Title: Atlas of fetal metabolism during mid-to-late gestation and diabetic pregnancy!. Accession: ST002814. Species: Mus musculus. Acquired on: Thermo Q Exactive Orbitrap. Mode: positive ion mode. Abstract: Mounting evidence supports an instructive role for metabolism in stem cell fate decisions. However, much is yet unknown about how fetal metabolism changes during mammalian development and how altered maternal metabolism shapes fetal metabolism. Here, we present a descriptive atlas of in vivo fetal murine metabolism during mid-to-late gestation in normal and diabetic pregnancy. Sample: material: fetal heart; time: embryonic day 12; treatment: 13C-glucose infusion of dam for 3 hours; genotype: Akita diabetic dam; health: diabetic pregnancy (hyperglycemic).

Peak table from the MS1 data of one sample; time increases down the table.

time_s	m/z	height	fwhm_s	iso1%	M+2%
540	346.040	3.1e4	30	-	-
540	697.216	3.0e4	17	-	-
540	262.150	2.6e4	33	-	-
540	207.972	2.1e4	37	-	-
540	410.122	2.1e4	17	-	-
540	646.194	1.8e4	16	-	-
540	253.008	1.6e4	17	-	-
540	241.985	1.4e4	30	-	-
540	245.014	1.4e4	20	-	-
540	349.111	1.4e4	14	-	-
540	357.055	1.2e4	17	-	-
540	283.967	1.1e4	17	-	-
543	205.082	6.9e4	17	-	-
543	588.086	6.4e4	17	-	-
543	186.160	5.8e4	23	-	-
543	209.069	4.9e4	31	-	-
543	366.080	4.8e4	24	-	-
543	389.131	4.8e4	20	-	-
543	402.055	3.6e4	27	-	-
543	227.063	2.7e4	17	-	-
543	629.206	2.5e4	17	-	-
543	88.113	2.4e4	24	-	-
543	190.119	2.3e4	20	-	-
543	424.037	1.8e4	24	-	-
543	612.179	1.5e4	14	-	-
543	103.062	1.3e4	27	-	-
543	397.077	1.0e4	23	-	-
547	193.095	1.7e5	24	8	-
547	469.049	7.2e4	17	-	-
547	304.161	6.4e4	27	-	-
547	146.165	3.8e4	40	-	-
547	178.058	2.3e4	31	-	-
547	492.241	1.7e4	14	-	-
547	277.094	1.7e4	40	-	-
547	198.097	1.6e4	20	-	-
547	562.154	1.5e4	17	-	-
547	244.066	1.4e4	17	-	-
547	234.065	1.1e4	17	-	-
547	330.072	1.0e4	24	-	-
547	134.081	1.0e4	249	-	-
547	195.065	9.1e3	79	-	-
547	202.069	8.7e3	17	-	-
550	244.079	1.8e5	20	9	-
550	212.138	3.7e4	163	-	-
550	126.103	2.8e4	34	-	-
550	216.066	2.3e4	34	-	-
550	219.027	1.9e4	17	-	-
550	301.070	1.7e4	17	-	-
550	405.199	1.7e4	34	-	-
550	351.187	1.6e4	14	-	-
550	491.031	1.4e4	14	-	-
550	260.044	1.3e4	13	-	-
550	285.093	1.2e4	20	-	-
550	174.040	1.2e4	24	-	-
553	191.066	1.9e5	17	11	-
553	261.121	5.5e4	34	-	-
553	213.048	5.4e4	17	-	-
553	178.993	4.6e4	17	-	-
553	282.100	3.5e4	37	-	-
553	284.022	2.4e4	20	-	-
553	227.222	2.1e4	37	-	-
553	380.112	2.1e4	17	-	-
553	246.036	1.5e4	24	-	-
553	219.134	1.3e4	14	-	-
553	171.088	1.2e4	92	-	-
553	245.033	1.2e4	17	-	-
553	278.985	1.1e4	17	-	-
557	212.060	1.3e5	67	-	-
557	338.341	5.3e4	41	27	-
557	262.040	3.8e4	20	-	-
557	267.057	3.6e4	20	-	-
557	290.145	3.2e4	17	-	-
557	264.047	3.1e4	20	-	-
557	116.107	2.2e4	57	-	-
557	219.005	2.1e4	17	-	-
557	171.005	2.0e4	24	-	-
557	218.124	1.9e4	31	-	-
557	276.047	1.4e4	14	-	-
557	309.077	1.3e4	13	-	-
557	280.070	1.0e4	20	-	-
557	176.103	1.0e4	24	-	-
557	277.050	9.5e3	13	-	-
560	212.131	9.4e4	31	-	-
560	273.037	6.6e4	20	29	-
560	313.029	4.4e4	20	28	-
560	408.106	3.4e4	21	-	-
560	291.047	3.1e4	20	-	-
560	308.074	2.7e4	20	-	-
560	310.113	2.6e4	20	-	-
560	284.133	8.1e3	48	-	-
564	291.129	2.3e5	17	26	13
564	90.092	1.4e5	27	-	-
564	295.149	9.9e4	37	25	14
564	416.112	3.7e4	34	-	-
564	214.971	2.7e4	51	-	-
564	301.179	1.2e4	14	-	-
564	262.143	1.1e4	21	-	-
564	274.975	9.5e3	20	-	-
564	133.060	7.9e3	41	-	-
564	232.118	7.5e3	41	-	-
567	309.165	2.2e5	20	25	14
567	405.009	1.7e5	17	13	-
567	589.044	1.1e5	17	44	26
567	422.035	1.1e5	17	16	-
567	590.108	9.0e4	20	17	-
567	587.098	8.5e4	17	47	30
567	343.191	7.8e4	17	-	-
567	315.185	5.9e4	20	-	-
567	212.180	5.0e4	17	-	-
567	252.993	3.9e4	27	-	-
567	611.026	3.4e4	20	32	-
567	340.181	2.7e4	17	-	-
567	205.118	2.6e4	20	-	-
567	595.064	2.6e4	20	-	-
567	592.054	2.5e4	17	-	-
567	791.258	2.3e4	17	-	-
567	301.169	2.2e4	30	-	-
567	312.175	1.8e4	20	-	-
567	254.032	1.6e4	21	-	-
567	708.081	1.5e4	14	-	-
567	296.011	1.4e4	24	-	-
567	291.155	1.4e4	14	-	-
567	319.161	1.4e4	14	-	-
567	92.071	9.7e3	457	-	-
567	188.092	9.5e3	75	-	-
567	298.160	8.2e3	17	-	-
567	211.169	8.1e3	20	-	-
570	427.095	6.8e4	20	14	-
570	205.155	5.1e4	24	-	-
570	366.096	4.8e4	17	-	-
570	684.255	4.7e4	27	25	-
570	231.011	2.9e4	20	-	-
570	243.137	2.6e4	134	-	-
570	289.114	2.4e4	20	-	-
570	567.062	1.4e4	14	-	-
570	520.253	1.3e4	17	-	-
570	226.056	1.3e4	21	-	-
570	333.086	1.1e4	62	-	-
570	426.990	9.5e3	20	-	-
570	314.179	8.6e3	62	-	-
570	361.007	6.9e3	14	-	-
574	538.083	4.3e4	17	-	-
574	241.970	3.4e4	20	-	-
574	689.210	2.0e4	27	-	-
574	303.047	1.2e4	27	-	-
574	270.181	1.0e4	186	-	-
574	198.007	7.8e3	45	-	-
577	364.065	1.3e5	21	15	-
577	134.045	6.5e4	24	-	-
577	183.040	3.2e4	21	-	-
577	386.046	3.1e4	21	-	-
577	280.113	1.5e4	14	-	-
577	135.048	1.5e4	17	-	-
577	321.058	1.0e4	14	-	-
577	87.092	8.8e3	14	-	-
581	177.051	1.9e5	17	-	-
581	199.032	9.2e4	17	-	-
581	242.642	6.8e4	20	-	-
581	178.054	6.2e4	17	-	-
581	396.107	3.1e4	17	-	-
581	179.057	2.8e4	17	-	-
581	200.036	2.8e4	20	-	-
581	201.040	1.4e4	14	-	-
581	361.135	1.1e4	14	-	-
581	213.123	9.5e3	41	-	-
584	225.016	1.4e5	20	20	13
584	243.026	1.2e5	20	22	13
584	284.083	9.6e4	20	-	-
584	305.000	7.1e4	21	17	13
584	281.073	7.1e4	20	18	17
584	289.039	7.0e4	20	-	-
584	267.057	5.4e4	20	-	-
584	286.028	5.1e4	20	-	-
584	494.106	5.0e4	20	26	-
584	375.114	4.9e4	17	-	-
584	319.113	4.9e4	20	-	-
584	521.066	3.9e4	14	-	-
584	264.047	3.8e4	20	-	-
584	543.048	3.0e4	14	-	-
584	262.139	2.9e4	24	-	-
584	211.035	2.7e4	17	-	-
584	231.036	2.6e4	17	-	-
584	341.095	2.6e4	14	-	-
584	395.122	2.5e4	17	-	-
584	472.124	2.4e4	14	-	-
584	249.046	2.4e4	20	-	-
584	207.006	2.3e4	17	-	-
584	228.026	2.2e4	17	-	-
584	127.039	2.0e4	17	-	-
584	298.992	1.8e4	17	-	-
584	402.056	1.7e4	17	-	-
584	340.010	1.5e4	17	-	-
584	246.036	1.5e4	14	-	-
584	311.020	1.3e4	17	-	-
584	308.010	1.3e4	14	-	-
584	364.100	1.3e4	14	-	-
584	159.149	1.2e4	24	-	-
584	98.985	1.2e4	14	-	-
584	202.144	1.1e4	75	-	-
584	324.033	1.1e4	14	-	-
584	157.028	9.6e3	62	-	-
584	258.242	8.3e3	24	-	-
584	200.201	7.8e3	21	-	-
584	333.168	6.9e3	31	-	-
584	536.164	6.2e3	24	-	-
588	290.145	5.4e4	21	-	-
588	508.002	4.8e4	38	-	-
588	221.149	4.0e4	21	-	-
588	277.103	3.1e4	14	-	-
588	232.022	1.6e4	14	-	-
588	570.998	1.5e4	38	-	-
588	744.081	1.4e4	21	-	-
588	386.231	1.4e4	18	-	-
588	402.977	1.3e4	17	-	-
588	326.982	1.1e4	21	-	-
588	250.128	1.0e4	17	-	-
591	304.161	8.2e4	21	-	-
591	276.155	7.7e4	21	-	-
591	131.118	4.6e4	28	-	-
591	210.040	3.8e4	21	-	-
591	163.033	1.0e4	48	-	-
591	112.076	7.1e3	14	-	-
591	596.290	6.7e3	21	-	-
594	256.059	2.7e4	38	-	-
594	162.929	1.6e4	34	-	-
594	218.984	1.5e4	41	-	-
594	203.956	1.4e4	45	-	-
594	291.068	1.4e4	72	-	-
594	212.033	1.3e4	65	-	-
594	354.035	1.2e4	28	-	-
594	529.987	9.3e3	21	-	-
594	223.954	8.1e3	21	-	-
594	323.069	7.2e3	17	-	-
594	178.058	6.8e3	17	-	-
594	202.069	6.5e3	14	-	-
598	327.079	1.2e5	17	-	-
598	212.176	7.9e4	14	-	-
598	645.130	7.0e4	21	24	-
598	142.948	6.4e4	28	-	-
598	312.080	6.2e4	21	-	-
598	128.954	5.7e4	31	-	-
598	209.069	4.4e4	24	-	-
598	538.167	3.5e4	24	-	-
598	164.930	2.9e4	28	-	-
598	144.927	1.7e4	28	-	-
598	122.006	1.7e4	62	-	-
598	202.921	1.6e4	24	-	-
598	120.972	1.6e4	38	-	-
598	168.946	1.6e4	28	-	-
598	89.108	1.5e4	51	-	-
598	203.006	1.5e4	51	-	-
598	217.950	1.5e4	31	-	-
598	667.113	1.5e4	14	-	-
598	275.091	1.3e4	45	-	-
598	243.074	1.3e4	44	-	-
598	274.057	1.3e4	24	-	-
598	290.034	1.2e4	38	-	-
598	186.944	1.1e4	17	-	-
598	353.206	6.7e3	31	-	-
601	290.098	2.2e5	27	11	-
601	340.080	1.2e5	17	-	-
601	308.108	5.1e4	27	-	-
601	328.995	3.7e4	14	-	-
601	362.062	3.5e4	14	-	-
601	445.164	2.6e4	31	-	-
601	192.050	2.1e4	17	-	-
601	343.053	2.0e4	17	-	-
601	332.053	1.7e4	45	-	-
601	119.040	6.2e3	14	-	-
605	408.160	1.1e4	17	-	-
605	145.097	1.0e4	308	-	-
608	291.082	1.6e5	17	-	-
608	147.113	1.4e5	24	-	-
608	74.097	1.1e5	31	-	-
608	313.064	7.5e4	17	-	-
608	212.054	6.2e4	41	-	-
608	143.118	5.5e4	24	-	-
608	212.115	4.3e4	24	-	-
608	212.078	3.6e4	41	-	-
608	524.151	2.9e4	17	-	-
608	274.176	2.8e4	34	-	-
608	679.106	2.7e4	17	-	-
608	673.089	2.7e4	17	-	-
608	142.086	2.6e4	452	-	-
608	347.119	2.2e4	17	-	-
608	360.187	2.2e4	17	-	-
608	329.038	2.1e4	13	-	-
608	193.133	1.8e4	588	-	-
608	667.168	1.5e4	14	-	-
608	236.112	1.5e4	31	-	-
608	224.128	1.3e4	331	-	-
608	213.132	1.1e4	75	-	-
608	104.043	1.1e4	118	-	-
608	154.086	1.1e4	65	-	-
608	226.107	1.0e4	102	-	-
608	754.176	1.0e4	13	-	-
608	175.119	9.7e3	34	-	-
608	189.123	9.4e3	250	-	-
608	216.123	9.3e3	336	-	-
608	170.129	9.2e3	102	-	-
608	212.341	8.5e3	48	-	-
608	118.100	8.2e3	414	-	-
608	127.075	7.8e3	41	-	-
608	288.253	7.6e3	390	-	-
608	128.082	7.0e3	31	-	-
612	309.165	1.9e5	21	19	5
612	212.087	1.5e5	44	-	-
612	212.084	1.4e5	150	-	-
612	657.123	1.1e5	21	25	-
612	382.200	1.0e5	21	16	-
612	651.108	9.1e4	21	32	17
612	824.246	6.0e4	17	50	-
612	70.571	4.6e4	13	-	-
612	212.072	4.1e4	24	-	-
612	669.078	4.1e4	17	53	59
612	238.037	2.9e4	21	-	-
612	176.092	2.8e4	27	-	-
612	846.228	2.4e4	17	-	-
612	418.193	1.7e4	13	-	-
612	315.185	1.7e4	13	-	-
612	643.123	1.6e4	13	-	-
612	439.210	1.4e4	31	-	-
612	394.145	1.3e4	17	-	-
612	191.128	1.1e4	341	-	-
612	232.984	1.1e4	17	-	-
612	222.196	1.0e4	31	-	-
612	231.143	9.5e3	117	-	-
612	118.072	9.4e3	602	-	-
612	180.102	9.3e3	151	-	-
612	299.258	8.2e3	435	-	-
612	185.154	7.8e3	44	-	-
612	213.123	7.0e3	30	-	-
615	273.147	1.4e5	27	-	-
615	212.013	1.1e5	20	-	-
615	213.094	8.5e4	37	-	-
615	212.176	7.6e4	27	-	-
615	590.089	7.3e4	17	23	-
615	277.103	6.6e4	17	-	-
615	212.074	6.1e4	79	-	-
615	308.081	4.6e4	13	-	-
615	212.111	3.6e4	41	21	-
615	444.031	2.7e4	17	-	-
615	104.093	2.4e4	17	-	-
615	246.133	2.4e4	179	-	-
615	211.003	1.9e4	13	-	-
615	257.169	1.5e4	589	-	-
615	252.029	1.5e4	17	-	-
615	346.054	1.5e4	13	-	-
615	612.071	1.3e4	17	-	-
615	202.107	1.2e4	315	-	-
615	370.233	1.1e4	269	-	-
615	206.102	1.1e4	188	-	-
615	129.066	1.0e4	107	-	-
615	309.094	1.0e4	24	-	-
615	172.169	8.7e3	417	-	-
615	434.334	8.2e3	534	-	-
615	246.243	7.6e3	65	-	-
615	388.196	7.4e3	156	-	-
615	214.125	7.1e3	30	-	-
615	108.081	6.5e3	44	-	-
618	212.063	9.5e4	61	-	-
618	134.966	6.3e4	17	-	-
618	301.152	4.1e4	17	-	-
618	195.025	3.6e4	17	-	-
618	755.090	3.4e4	17	-	-
618	556.137	3.2e4	13	-	-
618	342.202	2.8e4	81	-	-
618	173.128	2.5e4	20	-	-
618	300.192	2.0e4	23	-	-
618	212.123	1.9e4	34	-	-
618	156.948	1.8e4	20	-	-
618	204.147	1.8e4	20	-	-
618	236.051	1.6e4	17	-	-
618	749.077	1.5e4	20	-	-
618	217.007	1.4e4	17	-	-
618	191.066	1.4e4	37	-	-
618	104.060	1.0e4	27	-	-
618	163.075	7.2e3	61	-	-
622	104.119	1.2e5	13	6	16
622	733.107	1.0e5	17	29	19
622	612.126	8.7e4	17	-	-
622	263.087	5.7e4	17	-	-
622	104.103	3.9e4	20	-	-
622	268.992	1.4e4	13	-	-
622	262.143	1.2e4	475	-	-
622	145.985	8.6e3	93	-	-
622	316.284	8.4e3	79	-	-
625	104.135	1.3e5	17	-	-
625	104.111	1.0e5	27	-	-
625	104.080	6.1e4	27	-	-
625	104.093	5.2e4	17	-	-
625	262.050	4.1e4	37	-	-
625	831.075	3.8e4	13	-	-
625	104.114	2.8e4	27	-	-
625	320.054	1.5e4	13	-	-
625	254.065	9.3e3	20	-	-
625	284.196	7.3e3	89	-	-
628	252.977	9.8e4	17	-	-
628	133.028	6.4e4	17	-	-
628	248.021	6.1e4	17	-	-
